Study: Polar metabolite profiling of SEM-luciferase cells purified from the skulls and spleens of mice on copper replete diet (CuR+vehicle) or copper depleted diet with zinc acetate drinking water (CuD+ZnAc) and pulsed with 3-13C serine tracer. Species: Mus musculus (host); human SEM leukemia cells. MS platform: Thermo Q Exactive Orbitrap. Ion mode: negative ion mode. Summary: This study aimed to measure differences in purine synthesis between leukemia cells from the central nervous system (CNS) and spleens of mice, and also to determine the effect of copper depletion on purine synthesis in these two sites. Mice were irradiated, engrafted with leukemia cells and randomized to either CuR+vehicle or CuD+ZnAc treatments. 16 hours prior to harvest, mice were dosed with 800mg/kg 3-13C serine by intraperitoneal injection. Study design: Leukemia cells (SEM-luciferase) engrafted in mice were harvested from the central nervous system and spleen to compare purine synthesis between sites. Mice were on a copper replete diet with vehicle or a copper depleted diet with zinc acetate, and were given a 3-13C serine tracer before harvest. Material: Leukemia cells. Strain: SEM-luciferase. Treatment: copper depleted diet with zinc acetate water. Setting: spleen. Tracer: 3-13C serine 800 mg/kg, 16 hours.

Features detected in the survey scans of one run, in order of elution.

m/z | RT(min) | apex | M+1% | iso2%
322.972 | 11.37 | 3.2e5 | - | -
233.012 | 11.37 | 2.9e5 | - | -
291.017 | 11.37 | 2.8e5 | - | -
131.999 | 11.37 | 2.4e5 | - | -
171.103 | 11.37 | 1.9e5 | - | -
180.031 | 11.37 | 1.8e5 | - | -
112.004 | 11.37 | 1.6e5 | - | -
309.965 | 11.37 | 1.5e5 | - | -
273.007 | 11.39 | 1.9e6 | 12 | -
265.021 | 11.39 | 1.8e6 | - | -
298.918 | 11.39 | 1.7e6 | 12 | 9
201.041 | 11.39 | 1.5e6 | 10 | -
289.002 | 11.39 | 1.4e6 | - | -
132.995 | 11.39 | 8.8e5 | - | -
204.980 | 11.39 | 8.5e5 | - | -
391.053 | 11.39 | 6.3e5 | - | -
272.010 | 11.39 | 5.5e5 | - | -
288.005 | 11.39 | 4.8e5 | - | -
290.948 | 11.39 | 4.2e5 | - | -
155.035 | 11.39 | 3.5e5 | - | -
203.984 | 11.39 | 2.6e5 | - | -
200.953 | 11.39 | 2.5e5 | - | -
510.957 | 11.39 | 2.4e5 | - | -
251.078 | 11.39 | 2.1e5 | - | -
348.918 | 11.39 | 1.8e5 | - | -
149.955 | 11.39 | 1.7e5 | - | -
277.145 | 11.39 | 1.6e5 | - | -
178.984 | 11.39 | 1.5e5 | - | -
213.079 | 11.39 | 1.3e5 | - | -
306.027 | 11.39 | 1.3e5 | - | -
307.031 | 11.39 | 9.5e4 | - | -
210.973 | 11.41 | 3.0e6 | - | -
110.970 | 11.41 | 1.7e6 | - | -
215.057 | 11.41 | 8.7e5 | - | -
186.965 | 11.41 | 7.7e5 | - | -
209.977 | 11.41 | 7.7e5 | - | -
312.944 | 11.41 | 3.7e5 | - | -
293.535 | 11.41 | 3.4e5 | - | -
366.928 | 11.41 | 3.3e5 | - | -
364.054 | 11.41 | 2.5e5 | - | -
150.963 | 11.41 | 2.3e5 | - | -
124.041 | 11.41 | 2.2e5 | - | -
211.973 | 11.41 | 2.0e5 | - | -
254.982 | 11.41 | 2.0e5 | - | -
423.079 | 11.41 | 2.0e5 | - | -
617.956 | 11.41 | 1.9e5 | - | -
235.010 | 11.41 | 1.6e5 | - | -
192.962 | 11.41 | 1.4e5 | - | -
288.950 | 11.43 | 2.1e6 | - | -
588.077 | 11.43 | 9.5e5 | 27 | -
281.016 | 11.43 | 9.1e5 | - | -
88.985 | 11.43 | 8.5e5 | - | -
203.020 | 11.43 | 5.8e5 | - | -
88.966 | 11.43 | 3.0e5 | - | -
261.007 | 11.43 | 2.7e5 | - | -
172.971 | 11.43 | 2.0e5 | - | -
328.981 | 11.43 | 1.5e5 | - | -
269.132 | 11.43 | 1.3e5 | - | -
245.012 | 11.45 | 5.5e5 | - | -
88.992 | 11.45 | 3.9e5 | - | -
175.033 | 11.45 | 3.0e5 | - | -
102.056 | 11.45 | 2.8e5 | - | -
289.950 | 11.45 | 2.7e5 | - | -
89.010 | 11.45 | 2.7e5 | - | -
269.943 | 11.45 | 2.3e5 | - | -
290.005 | 11.45 | 2.2e5 | - | -
94.030 | 11.45 | 2.0e5 | - | -
382.966 | 11.45 | 2.0e5 | - | -
295.068 | 11.45 | 1.4e5 | - | -
127.052 | 11.45 | 1.1e5 | - | -
270.940 | 11.47 | 7.5e5 | - | -
205.000 | 11.47 | 7.3e5 | - | -
465.984 | 11.47 | 2.6e5 | - | -
198.955 | 11.47 | 2.0e5 | - | -
278.999 | 11.47 | 1.8e5 | - | -
256.971 | 11.47 | 1.5e5 | - | -
155.977 | 11.47 | 1.1e5 | - | -
166.975 | 11.48 | 3.4e6 | - | -
305.070 | 11.48 | 1.3e6 | 21 | -
287.954 | 11.48 | 5.7e5 | - | -
214.985 | 11.48 | 1.9e5 | - | -
200.998 | 11.48 | 1.7e5 | - | -
148.968 | 11.48 | 1.6e5 | - | -
451.074 | 11.48 | 1.2e5 | - | -
611.149 | 11.50 | 2.6e6 | - | -
335.063 | 11.50 | 3.7e5 | - | -
614.151 | 11.50 | 3.1e5 | - | -
613.146 | 11.50 | 2.6e5 | - | -
273.026 | 11.50 | 2.5e5 | - | -
281.249 | 11.50 | 1.9e5 | - | -
633.129 | 11.50 | 1.8e5 | - | -
222.041 | 11.50 | 1.7e5 | - | -
421.064 | 11.50 | 1.4e5 | - | -
151.052 | 11.50 | 1.4e5 | - | -
231.051 | 11.52 | 2.0e5 | - | -
197.914 | 11.52 | 1.9e5 | - | -
93.035 | 11.52 | 1.3e5 | - | -
91.030 | 11.52 | 1.1e5 | - | -
562.950 | 11.54 | 5.5e5 | 27 | -
208.938 | 11.54 | 3.1e5 | - | -
617.156 | 11.54 | 3.1e5 | - | -
158.010 | 11.54 | 2.0e5 | - | -
124.004 | 11.54 | 1.8e5 | - | -
308.073 | 11.54 | 1.8e5 | - | -
116.072 | 11.54 | 1.6e5 | - | -
113.000 | 11.54 | 1.6e5 | - | -
159.067 | 11.54 | 1.4e5 | - | -
246.062 | 11.54 | 1.2e5 | - | -
314.007 | 11.54 | 1.1e5 | - | -
408.048 | 11.56 | 1.3e6 | - | -
303.037 | 11.56 | 7.8e5 | - | -
612.152 | 11.56 | 7.2e5 | - | -
138.971 | 11.56 | 5.9e5 | - | -
170.994 | 11.56 | 3.9e5 | - | -
359.003 | 11.56 | 2.2e5 | - | -
521.060 | 11.56 | 1.7e5 | - | -
541.085 | 11.56 | 1.6e5 | - | -
241.218 | 11.56 | 1.5e5 | - | -
320.063 | 11.56 | 1.4e5 | - | -
391.034 | 11.58 | 3.2e6 | - | -
118.942 | 11.58 | 1.2e6 | - | -
231.015 | 11.58 | 2.9e5 | - | -
762.099 | 11.58 | 2.6e5 | - | -
435.079 | 11.58 | 1.6e5 | - | -
206.163 | 11.58 | 1.5e5 | - | -
130.015 | 11.58 | 1.2e5 | - | -
142.015 | 11.60 | 1.3e6 | - | -
492.933 | 11.60 | 8.3e5 | - | -
272.042 | 11.60 | 5.5e5 | - | -
380.545 | 11.60 | 5.3e5 | - | -
383.999 | 11.60 | 2.3e5 | - | -
272.993 | 11.60 | 2.2e5 | - | -
125.036 | 11.60 | 1.5e5 | - | -
182.994 | 11.60 | 1.2e5 | - | -
157.087 | 11.60 | 1.1e5 | - | -
405.069 | 11.60 | 1.1e5 | - | -
186.005 | 11.62 | 3.3e6 | 9 | -
127.004 | 11.62 | 3.0e6 | - | -
98.956 | 11.62 | 6.1e5 | - | -
194.928 | 11.62 | 5.8e5 | - | -
247.058 | 11.62 | 4.1e5 | - | -
94.993 | 11.62 | 2.3e5 | - | -
197.010 | 11.62 | 1.6e5 | - | -
347.968 | 11.62 | 1.5e5 | - | -
261.026 | 11.62 | 1.4e5 | - | -
158.935 | 11.62 | 1.2e5 | - | -
160.026 | 11.62 | 1.1e5 | - | -
118.952 | 11.62 | 1.0e5 | - | -
216.910 | 11.64 | 6.8e5 | - | -
261.073 | 11.64 | 3.9e5 | - | -
297.884 | 11.64 | 3.6e5 | - | -
179.036 | 11.64 | 2.3e5 | - | -
108.022 | 11.64 | 1.7e5 | - | -
461.905 | 11.64 | 1.6e5 | - | -
313.984 | 11.64 | 1.6e5 | - | -
203.057 | 11.64 | 1.6e5 | - | -
366.041 | 11.64 | 1.4e5 | - | -
393.038 | 11.64 | 1.3e5 | - | -
347.043 | 11.64 | 1.3e5 | - | -
241.036 | 11.64 | 1.2e5 | - | -
416.029 | 11.66 | 4.5e5 | - | -
611.991 | 11.66 | 2.2e5 | - | -
322.079 | 11.66 | 1.2e5 | - | -
401.054 | 11.66 | 1.1e5 | - | -
295.886 | 11.68 | 4.6e5 | - | -
331.032 | 11.68 | 2.7e5 | - | -
335.017 | 11.68 | 2.5e5 | - | -
130.999 | 11.68 | 1.8e5 | - | -
224.057 | 11.68 | 1.8e5 | - | -
106.993 | 11.68 | 1.7e5 | - | -
366.971 | 11.68 | 1.5e5 | - | -
423.079 | 11.68 | 1.3e5 | - | -
365.037 | 11.70 | 1.0e6 | - | -
334.051 | 11.70 | 5.3e5 | 23 | -
319.990 | 11.70 | 3.5e5 | - | -
392.049 | 11.70 | 2.1e5 | - | -
380.987 | 11.70 | 1.6e5 | - | -
135.971 | 11.70 | 1.6e5 | - | -
400.034 | 11.70 | 1.6e5 | - | -
129.092 | 11.70 | 1.4e5 | - | -
463.968 | 11.70 | 1.4e5 | - | -
392.037 | 11.72 | 5.6e5 | - | -
141.020 | 11.72 | 4.6e5 | - | -
287.924 | 11.72 | 1.7e5 | - | -
184.062 | 11.72 | 1.5e5 | - | -
433.064 | 11.72 | 1.4e5 | - | -
155.012 | 11.72 | 1.4e5 | - | -
240.052 | 11.72 | 1.3e5 | - | -
375.039 | 11.74 | 1.1e6 | 15 | -
374.043 | 11.74 | 3.5e5 | - | -
200.009 | 11.74 | 1.5e5 | - | -
220.505 | 11.74 | 1.5e5 | - | -
212.990 | 11.76 | 9.1e5 | - | -
293.998 | 11.76 | 5.7e5 | - | -
213.002 | 11.76 | 3.6e5 | - | -
126.028 | 11.76 | 3.6e5 | - | -
522.942 | 11.76 | 2.7e5 | - | -
156.013 | 11.76 | 2.7e5 | - | -
163.077 | 11.76 | 1.9e5 | - | -
130.051 | 11.76 | 1.8e5 | - | -
